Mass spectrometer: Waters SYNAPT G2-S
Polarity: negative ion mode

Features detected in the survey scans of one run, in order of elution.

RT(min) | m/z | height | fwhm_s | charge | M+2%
6.72 | 803.560 | 6.0e2 | 13 | - | -
6.72 | 526.286 | 5.2e2 | 9 | - | -
6.72 | 568.265 | 3.2e2 | 7 | - | -
6.74 | 242.943 | 2.0e3 | 17 | - | -
6.74 | 826.557 | 1.6e3 | 17 | 1 | 26
6.74 | 632.247 | 1.4e3 | 4 | - | -
6.74 | 378.918 | 1.3e3 | 18 | - | -
6.74 | 804.573 | 1.1e3 | 11 | 1 | -
6.74 | 562.245 | 8.6e2 | 7 | 1 | -
6.74 | 534.250 | 6.7e2 | 5 | - | -
6.74 | 700.232 | 6.6e2 | 7 | - | -
6.74 | 134.061 | 6.6e2 | 5 | - | -
6.74 | 693.310 | 5.9e2 | 9 | - | -
6.74 | 304.913 | 5.8e2 | 20 | - | -
6.74 | 224.938 | 5.4e2 | 21 | - | -
6.74 | 768.220 | 4.4e2 | 7 | - | -
6.74 | 292.925 | 3.4e2 | 17 | - | -
6.74 | 582.880 | 3.0e2 | 17 | - | -
6.74 | 240.911 | 3.0e2 | 20 | - | -
6.74 | 178.933 | 2.9e2 | 14 | - | -
6.76 | 570.309 | 2.5e3 | 4 | - | -
6.76 | 452.922 | 1.3e3 | 16 | - | -
6.76 | 239.090 | 8.6e2 | 9 | - | -
6.76 | 273.062 | 6.6e2 | 20 | - | -
6.76 | 450.883 | 5.3e2 | 16 | - | -
6.76 | 518.869 | 4.7e2 | 8 | - | -
6.76 | 150.916 | 4.4e2 | 20 | - | -
6.76 | 852.575 | 3.1e2 | 12 | - | -
6.76 | 456.899 | 3.1e2 | 14 | - | -
6.78 | 492.242 | 2.8e3 | 5 | - | -
6.78 | 547.293 | 2.0e3 | 12 | 1 | -
6.78 | 648.242 | 1.8e3 | 7 | - | -
6.78 | 802.559 | 1.5e3 | 15 | - | -
6.78 | 716.228 | 1.3e3 | 7 | - | -
6.78 | 310.930 | 1.2e3 | 17 | - | -
6.78 | 830.588 | 7.0e2 | 7 | - | -
6.78 | 369.227 | 5.2e2 | 9 | - | -
6.78 | 596.221 | 4.0e2 | 5 | - | -
6.78 | 615.279 | 3.7e2 | 13 | - | -
6.78 | 508.273 | 2.9e2 | 7 | - | -
6.80 | 561.308 | 2.3e3 | 6 | 1 | -
6.80 | 663.336 | 9.8e2 | 5 | - | -
6.80 | 742.535 | 6.7e2 | 13 | - | -
6.80 | 854.587 | 5.9e2 | 12 | - | -
6.80 | 764.524 | 4.8e2 | 9 | - | -
6.80 | 543.258 | 4.3e2 | 8 | - | -
6.82 | 635.266 | 2.9e3 | 4 | - | -
6.82 | 545.278 | 9.9e2 | 8 | - | -
6.82 | 530.279 | 9.6e2 | 5 | - | -
6.82 | 786.528 | 3.2e2 | 7 | - | -
6.82 | 995.582 | 3.1e2 | 8 | - | -
6.84 | 574.241 | 1.2e3 | 6 | 1 | -
6.84 | 1033.541 | 1.1e3 | 6 | - | -
6.84 | 599.257 | 7.5e2 | 7 | - | -
6.84 | 387.239 | 6.4e2 | 3 | - | -
6.84 | 627.298 | 6.1e2 | 7 | - | -
6.86 | 1083.490 | 1.2e3 | 4 | - | -
6.86 | 568.200 | 7.5e2 | 10 | - | -
6.86 | 487.238 | 7.3e2 | 7 | - | -
6.87 | 1067.526 | 2.5e3 | 4 | 1 | 46
6.87 | 1113.525 | 1.2e3 | 5 | - | -
6.87 | 614.209 | 1.1e3 | 4 | - | -
6.87 | 548.299 | 6.7e2 | 11 | - | -
6.87 | 1115.531 | 3.7e2 | 4 | - | -
6.89 | 517.162 | 2.3e3 | 4 | - | -
6.91 | 572.241 | 2.7e3 | 4 | 1 | -
6.91 | 644.241 | 2.0e3 | 10 | 1 | -
6.91 | 712.229 | 1.6e3 | 8 | - | -
6.91 | 666.224 | 1.5e3 | 8 | 1 | -
6.91 | 626.298 | 1.5e3 | 4 | - | -
6.91 | 536.264 | 1.4e3 | 5 | 1 | -
6.91 | 599.245 | 1.2e3 | 8 | - | -
6.91 | 552.229 | 6.8e2 | 7 | - | -
6.91 | 544.257 | 5.0e2 | 8 | - | -
6.92 | 854.218 | 2.0e3 | 4 | - | -
6.92 | 423.275 | 2.0e3 | 4 | 1 | -
6.92 | 780.212 | 1.1e3 | 4 | - | -
6.92 | 491.260 | 8.4e2 | 3 | - | -
6.92 | 734.212 | 7.2e2 | 4 | - | -
6.92 | 279.231 | 3.2e2 | 7 | - | -
6.94 | 585.268 | 7.9e2 | 11 | 1 | -
6.94 | 827.555 | 3.4e2 | 9 | - | -
6.94 | 518.253 | 2.9e2 | 8 | - | -
6.94 | 605.270 | 2.9e2 | 8 | - | -
6.96 | 485.221 | 2.6e3 | 5 | 1 | -
6.96 | 532.233 | 7.9e2 | 4 | - | -
6.96 | 580.254 | 6.9e2 | 7 | - | -
6.96 | 664.339 | 5.1e2 | 9 | - | -
6.96 | 440.208 | 5.1e2 | 6 | - | -
6.96 | 827.566 | 4.7e2 | 6 | - | -
6.96 | 831.591 | 2.9e2 | 15 | - | -
6.99 | 700.234 | 1.3e3 | 7 | 1 | -
6.99 | 634.263 | 1.0e3 | 7 | - | -
6.99 | 768.220 | 9.9e2 | 5 | - | -
6.99 | 804.565 | 9.6e2 | 7 | - | -
6.99 | 510.287 | 9.1e2 | 5 | 1 | -
6.99 | 663.336 | 8.7e2 | 6 | 1 | -
6.99 | 702.251 | 8.6e2 | 6 | - | -
6.99 | 770.233 | 5.0e2 | 6 | - | -
6.99 | 852.573 | 3.9e2 | 16 | - | -
6.99 | 209.082 | 3.8e2 | 7 | - | -
6.99 | 456.898 | 2.8e2 | 23 | - | -
7.00 | 549.305 | 1.4e3 | 5 | - | -
7.00 | 503.299 | 7.9e2 | 5 | - | -
7.00 | 807.494 | 3.4e2 | 6 | - | -
7.02 | 547.292 | 1.9e3 | 6 | - | -
7.02 | 641.177 | 1.7e3 | 4 | - | -
7.02 | 329.173 | 1.5e3 | 4 | - | -
7.02 | 453.179 | 1.2e3 | 3 | - | -
7.02 | 329.114 | 7.4e2 | 7 | - | -
7.02 | 325.201 | 7.4e2 | 4 | - | -
7.02 | 287.611 | 7.2e2 | 7 | 1 | -
7.02 | 521.167 | 6.5e2 | 4 | - | -
7.02 | 595.173 | 5.2e2 | 4 | - | -
7.02 | 157.012 | 4.0e2 | 20 | - | -
7.02 | 567.174 | 3.2e2 | 7 | - | -
7.02 | 649.348 | 2.9e2 | 8 | - | -
7.04 | 647.342 | 2.1e3 | 6 | - | -
7.04 | 651.298 | 1.5e3 | 4 | - | -
7.04 | 677.353 | 1.1e3 | 10 | 1 | -
7.04 | 517.316 | 1.1e3 | 7 | - | -
7.04 | 495.261 | 7.8e2 | 11 | - | -
7.04 | 562.243 | 6.9e2 | 12 | - | -
7.04 | 532.303 | 6.1e2 | 7 | - | -
7.04 | 481.241 | 5.3e2 | 8 | - | -
7.04 | 790.540 | 4.6e2 | 15 | 1 | -
7.04 | 515.154 | 3.7e2 | 10 | - | -
7.04 | 207.105 | 3.2e2 | 7 | - | -
7.04 | 524.888 | 2.9e2 | 5 | - | -
7.06 | 321.044 | 4.1e2 | 14 | - | -
7.06 | 858.518 | 3.3e2 | 12 | - | -
7.06 | 371.156 | 2.8e2 | 9 | - | -
7.07 | 498.270 | 2.4e3 | 4 | 1 | -
7.07 | 632.247 | 2.2e3 | 9 | 1 | -
7.07 | 565.263 | 2.0e3 | 5 | - | -
7.07 | 622.301 | 1.1e3 | 4 | - | -
7.07 | 799.369 | 9.6e2 | 7 | - | -
7.07 | 700.234 | 9.6e2 | 5 | - | -
7.07 | 171.103 | 8.5e2 | 6 | - | -
7.07 | 239.090 | 8.4e2 | 4 | - | -
7.07 | 559.293 | 6.8e2 | 7 | - | -
7.07 | 836.208 | 4.5e2 | 11 | - | -
7.09 | 645.192 | 2.2e3 | 3 | - | -
7.09 | 543.262 | 6.4e2 | 10 | - | -
7.09 | 335.059 | 6.1e2 | 4 | - | -
7.09 | 709.379 | 4.4e2 | 5 | - | -
7.09 | 767.539 | 3.5e2 | 21 | - | -
7.09 | 808.503 | 3.1e2 | 31 | - | -
7.09 | 586.857 | 3.0e2 | 37 | - | -
7.11 | 629.297 | 2.8e3 | 10 | 1 | 10
7.11 | 271.061 | 2.0e3 | 4 | - | -
7.11 | 335.101 | 7.7e2 | 5 | - | -
7.11 | 597.272 | 7.7e2 | 8 | - | -
7.11 | 713.178 | 7.6e2 | 4 | - | -
7.11 | 697.282 | 7.2e2 | 9 | 1 | -
7.11 | 765.266 | 5.1e2 | 8 | - | -
7.11 | 472.236 | 4.9e2 | 3 | - | -
7.11 | 309.100 | 4.0e2 | 8 | - | -
7.11 | 297.617 | 3.9e2 | 6 | - | -
7.11 | 731.324 | 3.6e2 | 11 | - | -
7.12 | 596.287 | 1.2e3 | 4 | 1 | -
7.12 | 154.947 | 8.6e2 | 77 | - | -
7.12 | 274.076 | 7.3e2 | 4 | - | -
7.12 | 342.062 | 7.2e2 | 5 | - | -
7.12 | 313.119 | 6.9e2 | 8 | - | -
7.12 | 588.896 | 6.3e2 | 20 | - | -
7.12 | 583.281 | 6.0e2 | 8 | - | -
7.12 | 167.975 | 5.8e2 | 4 | - | -
7.12 | 367.214 | 5.8e2 | 5 | - | -
7.12 | 394.888 | 5.5e2 | 3 | - | -
7.12 | 269.129 | 5.2e2 | 5 | - | -
7.12 | 714.500 | 4.1e2 | 10 | - | -
7.12 | 533.298 | 3.5e2 | 8 | - | -
7.12 | 665.354 | 3.2e2 | 8 | - | -
7.12 | 886.547 | 2.9e2 | 12 | - | -
7.14 | 469.226 | 1.5e3 | 6 | 1 | -
7.14 | 624.317 | 5.6e2 | 10 | - | -
7.14 | 450.882 | 4.6e2 | 32 | - | -
7.14 | 701.374 | 4.1e2 | 5 | - | -
7.17 | 487.306 | 2.2e3 | 6 | - | -
7.17 | 677.352 | 1.6e3 | 5 | - | -
7.17 | 242.943 | 1.6e3 | 46 | - | -
7.17 | 517.271 | 1.4e3 | 5 | - | -
7.17 | 310.931 | 9.3e2 | 53 | - | -
7.17 | 309.081 | 8.6e2 | 6 | - | -
7.17 | 519.333 | 5.6e2 | 5 | - | -
7.17 | 446.905 | 5.4e2 | 31 | - | -
7.17 | 543.296 | 3.9e2 | 6 | - | -
7.17 | 518.868 | 3.9e2 | 34 | - | -
7.17 | 475.163 | 3.6e2 | 12 | - | -
7.17 | 566.256 | 3.3e2 | 8 | - | -
7.17 | 241.106 | 3.1e2 | 17 | - | -
7.17 | 478.263 | 3.0e2 | 8 | - | -
7.19 | 569.332 | 2.8e3 | 3 | - | -
7.19 | 407.279 | 2.0e3 | 6 | - | -
7.19 | 520.909 | 7.5e2 | 43 | - | -
7.19 | 555.292 | 6.9e2 | 6 | - | -
7.19 | 570.310 | 6.7e2 | 9 | - | -
7.19 | 304.914 | 5.9e2 | 38 | - | -
7.19 | 516.292 | 5.2e2 | 12 | - | -
